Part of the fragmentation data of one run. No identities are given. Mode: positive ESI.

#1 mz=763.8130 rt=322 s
strong (>30%): 311.295
medium (5-30%): 89.055 133.082 166.088 177.110 188.100 221.137 312.298 760.489 761.492 761.813 762.146

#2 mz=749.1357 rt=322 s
strong (>30%): 311.294 747.470
medium (5-30%): 89.055 124.078 133.083 144.074 166.087 177.110 188.101 210.115 221.138 232.128 312.297 747.137

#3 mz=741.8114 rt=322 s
strong (>30%): 311.294
medium (5-30%): 89.054 133.082 177.110 199.123 221.138 312.298
weak (<5%): 166.088

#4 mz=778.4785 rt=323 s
strong (>30%): 311.294 778.474
medium (5-30%): 89.055 133.082 177.110 312.296 776.488 776.822
weak (<5%): 144.075 166.088 188.101 210.115 221.135 365.262 756.130 775.505

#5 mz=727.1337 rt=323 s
strong (>30%): 311.294
medium (5-30%): 89.054 133.082 177.110 199.124 221.138 265.163 312.298
weak (<5%): 124.077 155.097 166.088 188.101 243.152

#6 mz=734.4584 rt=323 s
strong (>30%): 311.294 734.449
medium (5-30%): 89.054 133.082 177.110 312.299 732.462 732.796
weak (<5%): 144.075 166.088 188.102 210.114 221.137

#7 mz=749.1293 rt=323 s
strong (>30%): 311.294 749.125
medium (5-30%): 89.054 133.083 177.110 312.298 747.139 747.470
weak (<5%): 144.073 166.088 188.102 210.115 221.137 232.128 254.140

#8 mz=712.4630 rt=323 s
strong (>30%): 311.294
medium (5-30%): 89.054 133.083 146.091 155.096 177.110 199.124 221.136 265.165 312.297
weak (<5%): 124.076 166.088

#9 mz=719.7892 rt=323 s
strong (>30%): 311.295
medium (5-30%): 89.054 133.082 166.087 177.109 221.137 312.297 717.785 718.119
weak (<5%): 144.075 188.100 232.129 254.141 343.247

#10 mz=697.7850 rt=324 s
strong (>30%): 311.295
medium (5-30%): 89.055 133.082 155.097 177.110 199.124 221.138 243.151 265.165 312.297
weak (<5%): 124.078 146.091 166.088 188.101

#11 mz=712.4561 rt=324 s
strong (>30%): 311.295
medium (5-30%): 89.054 133.082 177.110 221.138 312.298
weak (<5%): 144.074 146.090 155.097 188.101 199.123 313.301

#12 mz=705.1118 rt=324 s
strong (>30%): 311.295 312.298
medium (5-30%): 89.054 133.083 144.073 166.088 177.110 188.101 210.115 221.137 254.143 703.112 703.445
weak (<5%): 232.129

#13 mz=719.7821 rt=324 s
strong (>30%): 311.294 719.773
medium (5-30%): 89.054 133.082 177.111 188.102 312.297 716.461 717.786 718.120
weak (<5%): 144.074 221.136 232.131 254.140 716.960 717.466

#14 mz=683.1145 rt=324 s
strong (>30%): 311.295
medium (5-30%): 89.054 133.082 177.110 199.124 221.137 312.298
weak (<5%): 124.077 146.091 155.096 265.162

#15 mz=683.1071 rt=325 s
strong (>30%): 311.295
medium (5-30%): 89.054 133.083 155.095 166.087 177.109 199.124 221.137 243.151 265.164 312.298
weak (<5%): 124.077 188.103

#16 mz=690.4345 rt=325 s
strong (>30%): 311.294
medium (5-30%): 89.054 133.082 144.073 166.088 177.110 188.102 210.115 221.137 312.298 688.435 688.769

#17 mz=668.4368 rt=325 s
strong (>30%): 311.295
medium (5-30%): 89.055 124.077 133.082 155.096 177.110 199.125 221.138 312.298
weak (<5%): 87.039 102.062 146.090 265.165

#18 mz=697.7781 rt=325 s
strong (>30%): 311.294
medium (5-30%): 89.054 133.082 166.087 177.110 188.101 210.115 221.137 312.298 694.443 694.951 695.414 695.445
weak (<5%): 155.097 199.124 243.151 283.262 694.738

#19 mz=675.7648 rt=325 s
strong (>30%): 311.294
medium (5-30%): 89.054 133.082 144.074 166.087 177.110 188.101 210.115 221.138 232.131 312.298 673.760 674.097
weak (<5%): 243.150

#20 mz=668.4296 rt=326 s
strong (>30%): 311.295
medium (5-30%): 89.054 133.082 155.096 166.088 177.110 188.101 199.124 221.137 243.151 312.297
weak (<5%): 124.077 146.090

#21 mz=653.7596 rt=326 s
strong (>30%): 311.295
medium (5-30%): 89.054 124.077 133.082 146.091 155.096 177.110 199.124 221.137 243.151 312.298
weak (<5%): 102.063 166.088 265.165

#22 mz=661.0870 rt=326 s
strong (>30%): 311.294
medium (5-30%): 89.054 133.082 144.073 166.086 177.110 188.101 221.137 232.129 312.297 659.084 659.424
weak (<5%): 210.114 254.143

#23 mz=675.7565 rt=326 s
strong (>30%): 311.294 675.748
medium (5-30%): 89.054 133.082 177.111 221.138 312.297 672.438 672.939 673.437 673.763 674.094
weak (<5%): 155.096 166.088 188.102 232.131 254.141

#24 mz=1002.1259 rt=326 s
strong (>30%): 1002.124
medium (5-30%): 311.294 999.145 999.647 1000.149
weak (<5%): 133.082 177.110 210.114 265.161 312.298 443.374 968.618 969.120 969.620

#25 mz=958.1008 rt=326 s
strong (>30%): 958.098
medium (5-30%): 311.294 955.117 955.621 956.122
weak (<5%): 89.055 133.083 177.111 221.136 312.298 924.587 925.095

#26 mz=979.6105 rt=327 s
strong (>30%): 979.609
medium (5-30%): 311.295 977.131 977.632
weak (<5%): 89.054 133.082 166.088 177.111 312.298 946.605 947.107 947.608

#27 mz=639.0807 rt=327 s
strong (>30%): 311.294
medium (5-30%): 89.054 133.083 166.087 177.110 188.101 221.138 312.299
weak (<5%): 124.078 155.097 199.123 265.162

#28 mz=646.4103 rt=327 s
strong (>30%): 311.295
medium (5-30%): 89.054 133.083 144.074 166.088 177.110 188.101 210.115 221.137 232.129 312.297 644.414

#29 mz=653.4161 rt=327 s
strong (>30%): 311.295 650.421
medium (5-30%): 89.054 133.083 155.096 166.088 177.111 188.101 221.136 243.153 265.164 312.298 650.924 651.419
weak (<5%): 124.078 144.073 199.123

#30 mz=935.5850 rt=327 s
strong (>30%): 935.584
medium (5-30%): 311.295 933.105 933.608
weak (<5%): 89.054 133.082 177.110 221.139 312.298 902.580 903.084 903.583

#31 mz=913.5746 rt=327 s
strong (>30%): 913.571
medium (5-30%): 311.295 911.092 911.593
weak (<5%): 89.055 133.082 177.110 221.137 312.298

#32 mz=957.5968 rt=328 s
strong (>30%): 957.597
medium (5-30%): 311.294 955.115 955.619
weak (<5%): 89.054 133.083 177.111 188.101 221.138 312.298 924.586 925.094 925.600

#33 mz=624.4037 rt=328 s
strong (>30%): 622.029
medium (5-30%): 133.083 177.110 311.294 312.298
weak (<5%): 89.054

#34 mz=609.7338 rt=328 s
strong (>30%): 311.294
medium (5-30%): 89.054 124.077 133.083 146.091 155.095 177.110 199.125 221.138 243.151 312.298 606.392
weak (<5%): 102.063 144.074 166.088 188.100 606.898

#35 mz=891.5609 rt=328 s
strong (>30%): 891.557
medium (5-30%): 311.294 312.299 889.079 889.580
weak (<5%): 89.054 133.083 177.110 221.138 265.165 313.301 443.372

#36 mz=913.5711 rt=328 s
strong (>30%): 913.570
medium (5-30%): 311.294 911.093 911.594
weak (<5%): 89.054 133.083 177.110 312.298 880.565 881.069

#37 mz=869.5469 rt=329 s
strong (>30%): 869.544
medium (5-30%): 311.294 867.066 867.569
weak (<5%): 89.054 133.083 177.109 221.137 312.298

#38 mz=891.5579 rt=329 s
strong (>30%): 891.557
medium (5-30%): 311.294 889.081 889.582
weak (<5%): 89.056 133.082 166.088 177.111 221.138 312.298 858.558 859.055

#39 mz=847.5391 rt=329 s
strong (>30%): 847.531
medium (5-30%): 311.294 312.298 845.054 845.554
weak (<5%): 89.055 133.083 177.111 221.138

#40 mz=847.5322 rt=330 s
strong (>30%): 847.531
medium (5-30%): 311.294 845.052 845.555
weak (<5%): 133.083 177.110 221.136 312.298 814.530 815.030

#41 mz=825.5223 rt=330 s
strong (>30%): 825.517
medium (5-30%): 311.294 312.296 823.041 823.541
weak (<5%): 89.054 133.082 177.110 221.137 823.446

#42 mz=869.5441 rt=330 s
strong (>30%): 869.544
medium (5-30%): 311.295 867.065 867.568
weak (<5%): 133.082 144.073 166.088 177.110 188.101 210.116 221.136 312.299 836.543 837.046 837.539 865.556 867.471

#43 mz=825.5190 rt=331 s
strong (>30%): 825.518
medium (5-30%): 311.294 823.040 823.541
weak (<5%): 89.055 133.083 166.087 177.107 221.137 312.298 313.299 792.512 793.014 815.029 821.561 822.530 823.453

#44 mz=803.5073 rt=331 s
strong (>30%): 803.505
medium (5-30%): 311.294 801.024 801.528
weak (<5%): 89.056 133.082 177.110 312.298

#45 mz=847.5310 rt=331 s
strong (>30%): 847.531
medium (5-30%): 311.294 845.054 845.555
weak (<5%): 89.055 117.085 133.082 144.076 166.088 177.112 188.102 221.137 232.133 312.296 765.541 814.526 815.027 815.532

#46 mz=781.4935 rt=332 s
strong (>30%): 781.492
medium (5-30%): 311.295 779.015 779.514
weak (<5%): 89.054 133.083 177.109 221.137 312.297 770.501 771.003 779.419

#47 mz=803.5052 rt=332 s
strong (>30%): 803.505
medium (5-30%): 311.294 801.027 801.528
weak (<5%): 89.054 133.083 144.075 166.090 177.110 221.137 254.139 312.297 792.514 793.019 800.590

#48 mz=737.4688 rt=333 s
strong (>30%): 737.465
medium (5-30%): 311.294 312.299 734.989 735.475 735.954
weak (<5%): 89.055 133.083 177.109 188.102 221.137 734.449 735.392

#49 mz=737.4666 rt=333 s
strong (>30%): 737.466
medium (5-30%): 311.293 734.986 735.489
weak (<5%): 89.055 133.083 166.087 177.109 210.113 221.139 227.200 312.297 443.372 726.472 726.979 735.397

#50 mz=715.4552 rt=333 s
strong (>30%): 715.453
medium (5-30%): 311.294 712.975 713.442
weak (<5%): 89.055 133.082 166.084 177.110 199.125 221.135 312.298 313.301 704.463 711.544 712.766 713.954

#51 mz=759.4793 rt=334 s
strong (>30%): 759.477
medium (5-30%): 311.295 756.999 757.499
weak (<5%): 89.052 133.083 144.076 166.089 188.101 232.129 312.296 429.373 693.426 748.495 748.996 755.561 756.529 757.786

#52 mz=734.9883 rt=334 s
strong (>30%): 311.294 734.988
medium (5-30%): 89.053 133.085 144.069 177.107 188.103 221.139 227.190 265.163 312.295 325.309 343.253 726.471 726.966 731.516 732.511 733.485

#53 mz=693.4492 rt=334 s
strong (>30%): 693.441
medium (5-30%): 311.294 690.962 691.431
weak (<5%): 89.054 133.081 177.111 312.298 313.303 690.442 691.366 691.928

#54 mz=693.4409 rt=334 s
strong (>30%): 693.440
medium (5-30%): 311.295 690.959 691.456
weak (<5%): 89.053 133.083 144.073 166.087 177.111 221.139 227.199 255.235 312.298 682.448 682.946 690.408 691.939

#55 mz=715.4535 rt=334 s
strong (>30%): 715.452
medium (5-30%): 311.295 712.977 713.473
weak (<5%): 89.054 133.085 144.070 177.111 312.299 313.299 683.460 704.459 704.964 712.545 712.776 713.095 713.709 713.941

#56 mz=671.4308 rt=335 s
strong (>30%): 671.426
medium (5-30%): 311.293 668.952 669.424
weak (<5%): 87.037 89.053 133.083 177.110 199.120 221.137 227.197 232.127 312.298 325.318 660.433 668.469 669.072 669.912

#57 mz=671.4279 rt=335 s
strong (>30%): 671.428
medium (5-30%): 311.295 668.948 669.452
weak (<5%): 89.054 133.082 177.110 188.099 227.201 312.294 660.433 660.941 667.504 668.468 668.500 669.071 669.412 669.911

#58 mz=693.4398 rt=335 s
strong (>30%): 693.440
medium (5-30%): 311.295 690.965 691.456
weak (<5%): 133.082 166.089 177.108 210.114 221.142 227.195 312.300 325.314 660.438 682.454 683.459 690.430 690.489 690.758

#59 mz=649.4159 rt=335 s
strong (>30%): 649.413
medium (5-30%): 311.294 312.295 337.103 647.436
weak (<5%): 89.053 117.086 133.082 137.103 175.131 177.115 221.142 227.203 313.303 338.109 638.423 646.938 647.897

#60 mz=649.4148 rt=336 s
strong (>30%): 649.413
medium (5-30%): 311.295 337.105 646.935 647.437
weak (<5%): 89.053 133.081 177.110 221.135 227.199 233.167 312.299 325.313 338.109 638.422 638.912 646.385 646.444

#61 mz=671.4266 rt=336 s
strong (>30%): 671.428
medium (5-30%): 311.296 312.300 668.949 669.443
weak (<5%): 89.053 133.082 144.073 227.201 305.154 485.310 660.438 660.937 668.113 668.494 668.728 669.062 669.912

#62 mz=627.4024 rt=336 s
strong (>30%): 627.402
medium (5-30%): 311.293 312.297 624.037 624.923
weak (<5%): 89.055 115.072 133.081 153.126 177.111 185.115 221.144 439.361 625.025 625.431

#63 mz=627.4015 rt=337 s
strong (>30%): 627.400
medium (5-30%): 311.293 624.037 624.923 625.427
weak (<5%): 89.054 115.071 117.086 133.080 166.086 185.114 254.150 312.295 443.405 616.414 616.911 625.035 625.898

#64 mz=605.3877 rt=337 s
strong (>30%): 605.388
medium (5-30%): 311.295
weak (<5%): 89.055 133.082 144.074 155.095 177.112 210.115 221.137 311.243 312.296 594.382 594.899 602.376 602.425 602.907 603.405 603.453

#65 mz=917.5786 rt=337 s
strong (>30%): 917.580
weak (<5%): 161.136 171.139 227.198 228.201 255.226 283.262 838.028 880.454 913.589 913.665 913.882 914.075 914.587 914.645 915.537 915.567 915.626

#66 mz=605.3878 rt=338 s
strong (>30%): 605.387
medium (5-30%): 311.295 603.410 603.431
weak (<5%): 87.039 89.056 133.083 177.108 227.196 298.168 312.301 313.304 365.136 425.339 595.407 602.417 602.912 603.875

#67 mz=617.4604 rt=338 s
strong (>30%): 617.460
medium (5-30%): 540.011
weak (<5%): 115.070 177.107 246.920 247.930 309.950 311.289 331.954 393.968 413.979 455.987 457.981 475.994 477.986 558.013 614.428 615.441

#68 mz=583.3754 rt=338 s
strong (>30%): 583.374
medium (5-30%): 311.293
weak (<5%): 89.054 133.080 177.112 188.089 194.201 210.117 232.126 254.145 312.299 425.347 572.384 572.879 580.355 580.898 581.349 581.388

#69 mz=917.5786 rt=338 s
strong (>30%): 917.578
medium (5-30%): 227.198 914.566
weak (<5%): 133.086 171.140 228.200 584.361 837.523 889.019 892.556 913.626 914.060 914.647 915.074 915.525 915.594 915.655 915.925

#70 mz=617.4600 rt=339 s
strong (>30%): 617.459
medium (5-30%): 540.003
weak (<5%): 227.201 228.907 269.935 311.289 317.170 351.958 393.973 413.979 455.988 475.993 477.986 558.016 597.479 614.455 615.389 615.441

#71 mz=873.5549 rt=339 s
strong (>30%): 873.553
medium (5-30%): 227.199
weak (<5%): 133.084 169.119 199.167 228.199 311.293 431.298 529.314 707.439 869.576 870.051 870.512 870.568 870.613 871.547 871.581 871.660

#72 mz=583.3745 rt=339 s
strong (>30%): 583.373
medium (5-30%): 311.293 581.368
weak (<5%): 177.108 232.125 254.143 293.209 295.164 312.297 325.307 363.373 378.260 407.380 552.476 558.015 580.416 581.039 581.402

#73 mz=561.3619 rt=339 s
strong (>30%): 561.362
medium (5-30%): 311.296 559.414
weak (<5%): 89.056 133.084 166.086 227.097 227.202 312.298 313.297 355.323 394.356 411.369 511.604 550.370 558.894 559.374 559.849

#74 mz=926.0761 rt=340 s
strong (>30%): 227.199 926.072
medium (5-30%): 133.082 228.203 921.605 922.612 923.092 923.605
weak (<5%): 177.110 229.204 255.229 924.089

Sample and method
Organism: Homo sapiens
Instrument: maXis
This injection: clinical group: healthy; material: skin
Data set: DrugMetabolism
